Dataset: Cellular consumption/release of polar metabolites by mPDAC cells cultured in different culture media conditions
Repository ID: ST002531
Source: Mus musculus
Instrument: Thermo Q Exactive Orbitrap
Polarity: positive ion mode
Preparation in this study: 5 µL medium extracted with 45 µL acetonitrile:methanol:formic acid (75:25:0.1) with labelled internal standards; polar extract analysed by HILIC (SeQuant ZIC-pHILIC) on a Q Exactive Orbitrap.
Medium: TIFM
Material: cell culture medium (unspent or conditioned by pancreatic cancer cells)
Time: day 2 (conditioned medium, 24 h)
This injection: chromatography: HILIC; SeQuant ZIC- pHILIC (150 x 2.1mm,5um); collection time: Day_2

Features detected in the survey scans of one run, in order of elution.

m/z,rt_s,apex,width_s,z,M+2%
158.174,741,5.6e4,36,-,-
79.990,741,5.1e4,33,-,-
157.074,741,3.7e4,61,-,-
81.045,742,6.1e5,12,-,-
159.514,742,4.6e4,21,-,-
106.046,743,3.9e4,40,-,-
277.096,745,4.2e4,28,-,-
307.084,746,7.3e5,11,2,-
164.129,746,6.0e5,23,1,-
657.125,746,9.1e4,18,-,-
250.052,746,6.3e4,15,-,-
159.510,746,5.4e4,8,-,-
131.082,746,5.1e4,44,-,-
638.052,746,4.5e4,22,-,-
212.082,746,4.3e4,23,-,-
234.078,747,7.6e5,15,1,-
377.147,747,6.2e5,12,-,-
287.137,747,3.8e5,13,-,-
635.143,747,3.5e5,15,1,10
372.191,747,1.6e5,13,-,-
315.159,747,1.1e5,13,-,-
655.210,747,1.0e5,13,-,-
335.159,747,4.0e4,38,-,-
317.118,748,2.0e5,11,-,-
632.224,748,1.5e5,12,-,-
269.127,748,6.8e4,10,-,-
262.125,748,6.6e4,34,-,-
275.104,748,4.1e4,12,-,-
376.143,750,6.0e4,11,-,-
236.074,751,5.0e4,36,-,-
193.095,751,4.0e4,17,-,-
157.170,752,4.0e5,74,-,-
249.156,752,1.4e5,12,-,-
302.148,752,9.0e4,45,-,-
104.075,752,6.2e4,25,-,-
574.199,752,3.9e4,12,-,-
400.888,753,6.2e4,38,-,-
137.083,753,5.9e4,53,-,-
105.043,754,8.0e5,15,-,-
181.140,754,4.8e4,29,-,-
